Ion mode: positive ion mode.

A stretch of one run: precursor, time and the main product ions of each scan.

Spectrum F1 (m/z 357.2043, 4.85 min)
112.0960 11
138.0512 10
149.0928 9
155.1075 16
162.0607 8
174.0693 10
210.1089 9
223.0921 10
252.1277 10
295.2285 10
305.1459 10
321.2057 15
355.2970 13
357.2059 100

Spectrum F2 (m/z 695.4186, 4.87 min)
95.0864 9
109.0994 8
135.1187 8
411.1955 10
437.2169 9
645.3715 9
692.3760 24
692.4084 24
692.4816 8
692.8807 16
693.3144 12
693.3825 61
693.8913 30
695.4122 100

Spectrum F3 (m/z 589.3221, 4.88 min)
125.0949 22
189.1116 25
213.1120 28
227.1267 100
383.2059 54
401.2183 86
402.2169 25
415.2346 80
553.2972 49
554.2999 26
569.3463 27
571.3141 90
587.3276 38
589.3245 55

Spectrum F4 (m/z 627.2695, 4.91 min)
135.1208 23
171.1042 21
227.1244 23
228.1317 23
245.0691 36
263.0802 43
439.1616 25
457.1703 22
624.0346 94
624.3282 36
625.0313 26
625.2877 27
625.3464 43
627.2762 100

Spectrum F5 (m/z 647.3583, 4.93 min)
177.1121 14
199.1312 14
215.1323 13
227.1303 14
323.2585 12
349.1932 15
441.2443 13
545.3214 13
625.3398 13
644.3505 21
644.3809 18
645.3605 42
645.4112 100
647.3678 50

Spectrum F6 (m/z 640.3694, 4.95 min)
101.0650 9
189.1112 10
199.1345 9
215.1256 38
239.1416 10
277.1030 10
561.3152 12
578.3117 10
620.3607 9
637.3653 33
638.3445 19
638.3704 17
638.8666 10
640.3662 100

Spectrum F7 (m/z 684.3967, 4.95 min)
207.1398 9
211.1340 9
215.1234 19
219.1337 10
229.1456 9
324.2651 12
427.2227 9
602.3312 12
663.3756 9
681.3481 26
681.3918 21
681.8740 16
682.3554 24
684.3986 100

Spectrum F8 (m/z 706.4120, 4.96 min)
155.1116 7
184.0689 10
199.1321 8
215.1282 21
517.2890 7
560.8682 8
610.3459 7
624.3621 9
685.4006 10
703.4240 27
703.9556 11
704.4045 24
704.9105 10
706.4135 100

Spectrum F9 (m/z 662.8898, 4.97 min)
133.0862 28
195.1167 20
215.1259 53
216.1346 23
227.1277 22
417.2478 20
656.3514 21
659.3138 28
659.3618 27
659.4114 35
659.8925 22
660.3859 48
660.8452 33
662.8839 100

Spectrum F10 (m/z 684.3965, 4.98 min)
133.0857 16
135.0804 11
199.1332 12
215.1287 18
227.1147 11
321.2427 11
508.2907 11
585.8323 14
681.3390 23
681.9160 15
682.3449 26
682.3914 15
682.4222 12
684.3971 100

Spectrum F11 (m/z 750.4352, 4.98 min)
199.1368 12
215.1250 17
243.1732 12
321.2434 12
327.2159 12
437.1942 29
731.4083 12
747.3693 19
747.4400 30
747.9533 24
748.4066 35
748.4506 39
748.9256 17
750.4337 100

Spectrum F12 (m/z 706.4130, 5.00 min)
199.1280 18
215.1276 33
239.1608 26
277.2175 14
437.1932 15
438.1955 13
495.2641 16
517.2267 16
542.2471 13
608.3604 17
703.3522 19
703.4281 43
704.4126 47
706.4119 100

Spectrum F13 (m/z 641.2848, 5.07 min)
89.0620 12
133.0867 14
135.1149 11
227.1283 35
245.0696 23
263.0802 24
285.1047 12
415.1641 11
453.1772 32
471.1922 24
638.3681 15
638.3990 13
639.3467 38
641.2841 100

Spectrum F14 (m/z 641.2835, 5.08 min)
189.1133 8
227.1248 17
245.0676 24
263.0814 13
264.0810 8
453.1794 16
471.1854 18
625.3240 7
638.3334 10
638.3649 10
638.4116 12
638.8444 7
639.3469 25
641.2834 100

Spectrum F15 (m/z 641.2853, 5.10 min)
227.1301 17
245.0729 21
291.1924 11
301.0990 16
335.2160 13
401.2133 18
409.2055 10
453.1740 9
638.3189 9
638.3680 22
638.8606 21
639.3539 46
639.4113 11
641.2837 100

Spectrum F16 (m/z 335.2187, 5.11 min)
84.0799 6
110.0992 6
111.0741 5
145.1011 5
163.0724 5
165.0968 5
185.1535 5
210.1171 7
281.0641 6
291.1630 9
315.1974 6
333.2068 9
333.2426 6
335.2193 100

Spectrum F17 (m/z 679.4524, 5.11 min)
89.0617 13
189.1127 10
215.1280 10
227.1292 25
229.1436 12
259.1454 11
335.1854 10
493.2449 15
676.3854 18
676.8915 18
677.3868 44
677.4459 19
677.8843 14
679.4598 100

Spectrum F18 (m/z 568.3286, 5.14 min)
145.0994 48
151.0377 37
161.1284 49
229.1433 35
269.1445 33
323.1653 35
379.2059 38
381.2433 36
565.2870 57
565.3414 50
565.3779 49
566.3095 78
566.8216 41
568.3306 100

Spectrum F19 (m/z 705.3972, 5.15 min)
89.0609 14
121.1020 9
133.0872 16
199.1292 9
215.1277 21
257.1528 10
306.2198 10
674.8705 9
702.3639 16
702.4381 16
702.8937 18
703.4126 50
703.8969 13
705.3923 100

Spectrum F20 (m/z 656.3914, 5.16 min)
89.0610 21
117.0665 18
117.0905 29
215.1243 28
227.1268 30
291.2197 25
324.2685 19
335.2181 23
337.2393 19
653.3510 66
653.8615 28
654.3652 67
654.8747 33
656.3890 100

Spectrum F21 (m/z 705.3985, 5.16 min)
133.0851 16
145.0914 13
199.1348 24
215.1260 21
227.1299 15
321.2394 12
376.1952 12
538.2873 12
624.8578 14
685.4021 14
702.3902 54
702.9034 19
703.4074 88
705.3996 100

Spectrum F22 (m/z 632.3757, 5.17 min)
89.0594 46
133.0811 46
189.1152 60
199.1326 37
215.1300 91
227.1217 41
335.2193 31
336.2007 30
369.2281 37
459.2585 30
558.5840 28
611.3448 32
629.3520 100
630.3687 74

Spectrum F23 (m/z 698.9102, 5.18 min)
177.1115 57
189.1158 34
209.1199 37
215.1299 100
335.2115 59
347.2166 38
560.9308 33
678.8986 36
694.8890 48
695.3927 45
696.3531 47
696.4022 55
697.3435 45
697.3995 78

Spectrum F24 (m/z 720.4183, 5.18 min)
89.0593 26
178.1001 20
184.0768 23
191.1080 21
215.1268 100
221.1403 21
435.2723 26
717.3690 31
717.4183 52
717.8934 34
718.3809 29
718.4243 22
718.4606 26
718.9062 19

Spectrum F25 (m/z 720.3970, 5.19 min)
145.0844 12
175.0765 13
199.1345 13
215.1293 40
227.1335 20
259.1593 12
455.3611 13
699.4196 13
717.0634 13
717.4005 62
717.4780 20
717.9052 38
718.4166 48
720.4018 100

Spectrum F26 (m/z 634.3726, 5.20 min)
83.0457 13
109.1007 14
133.0846 43
145.1020 14
163.1126 14
189.1930 13
199.1340 26
251.0788 14
491.2888 13
631.3162 24
631.3546 52
632.3553 86
632.8696 32
634.3712 100

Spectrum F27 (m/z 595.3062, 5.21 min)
89.0629 10
143.1061 9
199.1304 17
239.1606 10
265.1778 9
275.1968 11
408.2006 8
421.2225 18
561.4092 8
592.3138 13
592.3514 23
592.8403 10
593.3228 34
595.3109 100

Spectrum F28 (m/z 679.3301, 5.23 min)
133.0799 18
177.1115 18
215.1278 26
227.1636 16
437.2077 17
438.2113 15
491.2295 17
676.3860 50
676.4304 30
676.8987 29
677.3491 39
677.3967 57
677.4498 51
679.3372 100

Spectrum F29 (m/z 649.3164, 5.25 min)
123.0792 14
133.0858 14
215.1260 15
327.1440 15
383.2424 14
631.3464 14
645.4194 20
646.3588 23
646.4005 22
646.4265 32
647.3321 25
647.3911 50
647.4370 24
649.3190 100

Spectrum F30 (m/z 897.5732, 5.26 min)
137.0686 10
215.1203 9
347.1819 11
353.1242 9
711.9024 9
813.4916 9
893.4604 9
893.5261 18
893.6211 10
894.4198 8
894.4713 9
894.5413 14
895.5098 22
897.5821 100

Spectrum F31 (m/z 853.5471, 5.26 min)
159.0965 11
215.1286 13
223.1331 10
347.2053 11
419.2028 9
598.2761 12
699.3892 12
849.4762 21
849.9478 10
850.5282 13
851.4569 22
851.5253 17
851.9859 10
853.5445 100

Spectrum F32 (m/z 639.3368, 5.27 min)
207.0482 11
215.1250 25
229.1404 10
245.1353 9
339.2579 9
383.2222 9
514.2352 9
619.3213 12
636.3777 60
636.8910 48
637.2975 11
637.3421 21
637.3788 28
639.3408 100

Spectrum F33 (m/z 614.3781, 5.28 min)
125.0967 31
199.1300 31
216.1368 29
227.1305 27
401.2209 31
411.2426 25
429.2452 25
581.3335 29
610.8506 37
611.3542 99
611.8499 44
612.3732 71
612.8608 56
614.3724 100

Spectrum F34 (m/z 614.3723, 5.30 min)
89.0611 26
127.0741 13
133.0848 31
177.1138 20
247.2001 9
325.2685 17
373.2245 14
518.2825 11
610.8678 15
611.3376 41
611.8614 23
612.3643 34
612.8589 12
614.3710 100

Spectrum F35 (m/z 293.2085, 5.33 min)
83.0442 10
93.0709 12
109.0643 11
152.1157 10
159.1180 17
171.0369 12
195.1048 10
197.0907 11
203.1400 12
231.2094 10
263.0728 12
263.1378 10
291.1815 21
293.2110 100

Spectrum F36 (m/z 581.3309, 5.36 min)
89.0585 12
99.0878 7
151.1139 6
169.0977 7
181.1255 6
185.1148 7
189.0874 6
199.1329 7
293.2202 7
409.2182 10
422.2385 6
578.3580 12
579.3382 15
581.3311 100

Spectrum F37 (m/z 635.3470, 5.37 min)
89.0583 19
133.0873 15
177.1193 13
199.1316 16
215.1325 13
227.1225 12
325.2743 17
337.2359 14
604.3691 13
632.3441 32
632.8588 44
633.3674 100
633.8356 14
635.3464 71

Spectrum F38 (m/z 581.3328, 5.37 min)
133.0904 19
163.1075 10
195.1021 10
265.1500 9
325.2733 11
394.2208 9
407.1845 9
459.2564 12
477.7613 9
567.3309 10
574.3098 16
579.2758 12
579.3402 47
581.3285 100

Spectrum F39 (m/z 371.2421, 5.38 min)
97.0946 5
125.0967 5
127.1133 8
189.1114 20
227.1321 4
232.1371 5
246.9139 5
297.9928 5
299.1593 4
313.1711 4
343.2166 4
351.2830 4
369.2328 8
371.2470 100

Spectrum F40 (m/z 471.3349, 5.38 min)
120.9520 5
160.1192 9
187.1470 5
222.9725 4
299.2092 4
371.2234 4
387.6961 4
405.1561 4
427.2960 6
435.3347 6
453.3457 5
454.3384 7
469.3110 11
471.3311 100

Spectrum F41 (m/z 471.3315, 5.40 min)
133.0810 3
149.0934 4
191.0708 3
242.2936 3
369.1971 4
412.1720 3
417.3143 4
426.2023 3
453.3549 3
455.3528 3
468.2975 5
469.2878 9
469.3120 9
471.3324 100

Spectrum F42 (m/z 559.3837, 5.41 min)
145.1050 3
160.1164 4
227.1288 5
229.0723 3
325.2793 4
349.1964 4
391.2508 4
392.1947 4
541.3421 4
556.3598 3
556.8102 4
557.3156 8
557.3661 22
559.3807 100

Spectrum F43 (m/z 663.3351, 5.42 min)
133.0836 15
187.1148 12
199.1297 18
249.1048 16
253.1448 11
293.2115 11
437.2192 15
467.3118 10
475.2294 37
625.3914 12
659.3919 13
660.3876 13
661.3896 27
663.3393 100

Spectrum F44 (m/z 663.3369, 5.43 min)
133.0851 12
135.1131 6
153.0927 8
165.0927 7
184.0736 9
199.1290 10
217.0794 6
249.1077 7
275.2005 7
475.2231 6
660.0654 6
660.3762 12
661.3859 21
663.3383 100

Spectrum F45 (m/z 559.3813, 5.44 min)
89.0626 4
95.0868 3
133.0830 8
227.1259 3
229.1448 4
371.2189 3
401.2273 3
543.3223 3
556.3309 3
556.3724 4
556.4490 3
557.3400 10
557.4164 3
559.3796 100

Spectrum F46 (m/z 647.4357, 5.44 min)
171.1333 6
199.1306 6
215.1331 5
249.1586 4
335.2207 8
337.2357 12
339.2497 10
609.3707 5
628.3699 5
644.9043 5
645.0176 5
645.3454 7
645.4087 10
647.4346 100

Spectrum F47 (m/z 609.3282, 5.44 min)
173.1136 7
199.1708 8
215.1232 7
227.1268 9
357.2164 7
372.3456 9
421.2175 14
427.3642 13
437.2041 7
460.4002 8
589.3749 7
607.3510 20
607.8171 9
609.3295 100

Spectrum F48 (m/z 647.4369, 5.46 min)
89.0604 14
133.0855 10
291.1958 7
333.2023 16
335.2203 17
371.2282 8
487.7439 7
643.8874 7
644.3572 13
644.4025 9
644.9034 7
645.3618 21
645.4027 26
647.4333 100

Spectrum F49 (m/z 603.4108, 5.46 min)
85.1039 10
133.0866 14
177.1111 11
189.1100 15
227.1282 14
333.1932 10
413.2494 18
415.2381 9
541.8574 8
583.3498 28
600.2933 12
600.3781 22
601.3794 45
603.4100 100

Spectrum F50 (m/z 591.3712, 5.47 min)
133.0869 14
171.1380 10
215.1352 14
277.2111 10
299.1353 10
325.2717 12
333.1989 17
410.3276 11
446.2497 11
588.3215 14
588.3512 14
588.8331 15
589.3425 50
591.3668 100

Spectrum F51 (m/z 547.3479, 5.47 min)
109.0987 6
161.0663 6
261.0887 9
289.0977 7
350.1953 6
527.2936 6
536.7936 7
544.3074 20
544.4180 7
544.8065 6
545.3369 35
545.4016 8
545.8160 10
547.3521 100

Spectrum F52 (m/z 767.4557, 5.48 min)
199.1331 7
277.2149 11
323.2608 8
377.2355 7
579.3340 8
633.4135 7
755.9118 7
763.4649 19
764.4338 15
764.4855 19
764.9224 17
764.9745 8
765.4456 40
767.4640 100

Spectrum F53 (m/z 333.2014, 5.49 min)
95.0741 10
119.0834 10
125.0941 10
135.0797 9
166.1245 11
174.1507 9
206.1063 10
213.1091 9
233.2272 9
251.1313 9
292.2515 10
292.3166 15
324.1628 10
333.2022 100

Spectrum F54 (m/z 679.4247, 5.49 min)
151.1124 10
184.0706 12
193.1217 12
215.1287 10
227.1789 11
337.2316 10
674.3616 10
676.3934 31
676.4895 9
676.8409 12
676.8892 18
677.4012 69
677.8915 13
679.4247 100

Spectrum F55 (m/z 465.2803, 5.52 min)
93.0680 10
111.0920 9
138.1350 7
147.1071 9
159.1167 7
223.1381 13
271.1725 7
297.0817 7
301.2579 8
390.7236 7
449.2899 8
459.8906 8
463.2631 14
465.2803 100

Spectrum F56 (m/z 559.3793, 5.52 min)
151.1047 3
175.0944 3
305.2532 3
319.2248 3
339.2526 3
366.1785 3
429.2444 4
539.3669 3
543.3260 3
556.3239 4
556.6786 3
557.3134 8
557.3683 16
559.3824 100

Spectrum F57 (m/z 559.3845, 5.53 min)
99.0827 3
125.0968 4
175.1458 2
212.1094 3
227.1310 3
321.2423 3
329.2103 3
394.7361 2
556.2913 5
556.3528 6
557.3221 8
557.3626 25
557.8184 6
559.3810 100

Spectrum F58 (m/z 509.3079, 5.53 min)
82.0459 7
109.1019 6
177.1126 7
195.1187 7
199.1338 11
247.0884 6
265.1543 6
325.2723 9
444.2228 6
489.3192 7
493.3756 9
506.3035 7
507.2900 12
509.3071 100

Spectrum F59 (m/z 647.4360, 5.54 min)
199.1330 7
201.1522 7
227.1212 9
309.1461 10
333.2130 10
334.2034 8
485.2715 9
628.3533 7
628.3909 8
643.4020 8
644.3914 19
645.3326 12
645.4130 45
647.4340 100

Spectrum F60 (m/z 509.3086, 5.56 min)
193.0823 7
205.1208 7
213.0912 8
325.2747 17
326.2733 8
327.1648 7
357.1901 8
491.2964 8
498.2549 7
505.6125 9
506.2876 8
506.3475 8
507.3148 9
509.3094 100

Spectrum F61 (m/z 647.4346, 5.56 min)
133.0858 13
145.0960 7
259.1754 7
331.1762 7
333.2118 8
471.3026 6
503.2756 7
609.4160 9
626.3464 6
629.3670 6
644.3572 10
645.4067 36
645.8741 6
647.4326 100

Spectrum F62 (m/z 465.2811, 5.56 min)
89.0593 12
97.1031 9
161.0950 10
169.1203 7
257.1046 7
275.1893 7
287.2052 8
347.2038 7
373.1801 8
394.3097 8
433.9079 8
449.2540 7
463.2590 12
465.2827 100

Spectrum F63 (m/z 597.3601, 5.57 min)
89.0603 12
153.1347 13
185.1319 9
215.1258 8
277.1989 10
295.1822 10
325.2617 10
337.2712 12
522.8430 9
577.3405 9
594.3305 21
595.3467 44
595.8365 14
597.3605 100

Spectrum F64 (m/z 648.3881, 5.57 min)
121.0997 12
163.1113 11
221.1393 12
229.1559 11
245.1360 13
331.1886 21
333.2016 15
429.2617 12
609.4048 12
610.4299 15
645.3946 41
646.4274 16
646.8643 15
648.3881 100

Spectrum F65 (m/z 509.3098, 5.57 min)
93.0743 10
106.0522 17
121.1045 12
125.0921 16
155.0697 10
167.0410 10
195.1492 10
307.2615 10
347.2128 12
467.2456 10
491.2762 11
506.2657 19
507.2924 24
509.3089 100

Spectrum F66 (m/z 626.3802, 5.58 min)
247.9294 4
269.9343 5
289.9439 5
456.9883 4
478.9856 4
541.0057 5
559.0110 5
622.0277 9
623.0345 100
623.3651 7
624.0316 24
624.3411 5
624.3976 4
626.3735 17

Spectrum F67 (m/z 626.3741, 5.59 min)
199.1363 5
243.9428 5
245.9376 8
247.9343 6
269.9414 5
287.9542 4
331.9514 4
541.0037 5
622.0347 12
623.0311 100
623.3616 8
624.0307 31
624.3464 9
626.3775 16

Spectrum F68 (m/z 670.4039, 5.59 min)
133.0891 15
165.0980 15
209.1522 15
227.1931 16
233.1087 15
305.2493 20
401.2281 14
457.3422 14
483.3222 17
501.2579 14
667.4083 45
668.3852 39
668.8917 20
670.3940 100

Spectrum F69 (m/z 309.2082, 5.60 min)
123.0434 6
141.0989 5
143.0017 4
161.0656 4
165.0881 15
167.1039 6
173.1368 4
179.1058 6
193.1217 100
194.1235 5
275.1997 5
291.1953 17
292.1998 13
309.2042 15

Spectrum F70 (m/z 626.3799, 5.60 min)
212.9162 4
289.9450 3
305.2458 5
331.9512 4
394.9657 5
476.9988 5
541.0056 6
542.0024 4
609.3336 4
622.0264 4
623.0298 100
623.3555 12
624.0336 31
624.3586 5

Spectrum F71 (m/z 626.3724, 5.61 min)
245.9368 4
247.9325 5
289.9437 5
331.9539 4
393.9723 6
541.0085 6
542.0025 4
559.0207 10
622.0251 5
623.0303 100
623.3402 7
623.4180 4
624.0303 23
626.3810 13

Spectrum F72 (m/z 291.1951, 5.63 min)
123.0793 6
139.0191 6
149.1152 6
162.1380 8
165.0953 17
207.2110 8
216.0744 8
216.1456 12
217.0726 6
255.2200 9
264.2130 14
271.2060 8
277.1541 8
291.1930 100

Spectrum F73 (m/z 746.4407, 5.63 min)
89.0580 18
109.0989 15
227.2009 40
228.1240 15
233.0715 15
726.9111 17
735.9359 18
742.9322 23
743.4373 26
743.9100 33
743.9644 16
744.4230 49
744.9102 21
746.4383 100

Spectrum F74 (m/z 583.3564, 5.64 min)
111.1193 22
133.0923 24
207.0523 13
215.1286 12
216.1346 19
239.1649 15
307.2604 19
330.7162 15
526.3922 13
580.3384 30
580.8322 13
581.3239 48
581.3671 39
583.3551 100

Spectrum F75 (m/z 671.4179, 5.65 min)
89.0591 88
109.1041 27
133.0864 45
183.1779 41
189.1625 32
207.1380 35
215.1343 27
227.2018 40
333.2003 31
347.2001 35
639.4319 28
668.3953 40
669.3899 100
669.9056 42

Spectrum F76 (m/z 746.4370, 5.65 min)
227.1282 28
227.2012 57
228.1288 20
305.2389 16
537.3448 16
725.4242 27
729.4806 23
742.4158 19
742.9106 16
743.4227 41
743.9492 37
744.4174 26
744.4607 26
746.4321 100

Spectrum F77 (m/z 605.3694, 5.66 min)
240.1697 10
251.0758 12
261.1927 11
305.2468 11
307.2650 18
309.2755 12
315.2195 13
425.3344 12
590.3678 14
598.3375 11
602.3623 22
603.3562 53
603.4023 93
605.3714 100

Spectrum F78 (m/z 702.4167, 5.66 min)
83.0852 18
89.0586 15
133.0840 14
177.0889 10
199.0937 10
216.1333 10
227.2014 45
479.2781 11
541.2864 12
699.4149 52
699.9236 13
700.4359 34
700.4908 15
702.4083 100

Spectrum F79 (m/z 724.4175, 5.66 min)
89.0605 15
133.0869 14
175.0953 12
199.1304 17
215.1307 14
481.2699 17
707.4367 12
720.9262 14
721.4150 51
721.5093 23
721.9161 22
722.3569 15
722.4366 21
724.4208 100

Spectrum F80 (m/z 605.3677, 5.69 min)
81.0708 13
177.1146 26
219.1432 10
245.1364 12
277.0968 11
307.2572 16
425.3497 11
535.2730 11
602.3675 38
602.8749 11
603.3551 45
603.4005 60
603.8653 17
605.3630 100

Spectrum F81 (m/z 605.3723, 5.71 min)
133.0867 14
227.2012 10
233.0715 8
277.2120 14
279.2326 10
307.2630 22
430.2703 9
575.4134 7
602.3638 23
602.8616 13
603.3645 39
603.4111 31
603.8430 14
605.3648 100

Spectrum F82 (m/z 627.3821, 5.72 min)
89.0581 12
177.1130 7
215.1276 8
227.1240 7
307.2607 15
321.2433 8
624.0354 37
624.3730 15
624.8687 13
625.0444 11
625.2505 7
625.3735 36
625.8648 8
627.3799 100

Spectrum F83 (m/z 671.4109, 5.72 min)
171.1044 10
199.1347 16
215.1274 15
227.2006 27
307.2602 33
643.3544 9
651.3838 9
654.4065 9
659.9041 9
668.3967 19
668.8964 33
669.3964 49
669.8915 16
671.4055 100

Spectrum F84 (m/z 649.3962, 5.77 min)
133.0865 13
171.1367 10
307.2419 10
335.2246 7
629.3931 7
645.8663 10
646.3807 13
646.4197 13
646.8654 8
646.9084 9
647.3488 22
647.3916 25
647.8873 22
649.3953 100

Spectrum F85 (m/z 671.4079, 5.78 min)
121.1005 8
133.0851 6
177.1275 6
215.1719 6
307.2601 26
323.2614 6
651.4175 9
651.9103 6
668.4062 11
668.9070 24
669.3836 14
669.4259 10
669.9052 17
671.4089 100

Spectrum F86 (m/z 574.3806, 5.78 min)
87.0446 16
109.1004 30
133.0841 36
175.1435 17
177.1111 39
307.2639 100
308.2549 16
313.2740 49
314.2751 30
383.2441 17
400.2380 17
571.3737 55
572.3242 17
572.4411 17

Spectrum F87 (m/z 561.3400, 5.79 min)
109.0958 4
177.1121 13
277.2134 5
307.2616 16
324.2491 5
463.2548 4
541.3403 8
550.3301 5
558.3625 13
558.8383 12
559.3370 27
559.3904 19
559.8353 11
561.3458 100

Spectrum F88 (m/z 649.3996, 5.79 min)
81.0710 7
133.0854 5
177.1129 5
215.1268 4
245.2189 4
307.2631 27
308.2645 5
629.4048 10
629.9031 6
646.3770 13
646.8976 8
647.3950 24
647.8813 15
649.3960 100

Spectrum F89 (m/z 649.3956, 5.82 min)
177.1128 5
189.1121 5
215.1276 11
295.2264 6
307.2556 11
308.2652 15
337.2428 5
629.4005 6
646.3958 19
646.8940 23
647.3392 10
647.3975 18
647.8821 15
649.3926 100

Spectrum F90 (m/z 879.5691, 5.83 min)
133.0912 2
215.1268 4
565.3093 2
781.5194 4
875.5245 6
876.0377 3
876.4619 2
876.5278 4
876.6252 2
877.0217 2
877.4575 6
877.5526 7
878.0119 2
879.5668 100

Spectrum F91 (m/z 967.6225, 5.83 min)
89.0601 5
245.2235 2
289.2487 2
307.2676 3
331.1870 2
670.7279 2
759.2231 2
867.1271 2
869.5844 3
963.5920 7
963.6688 2
964.5904 4
965.5988 8
967.6171 100
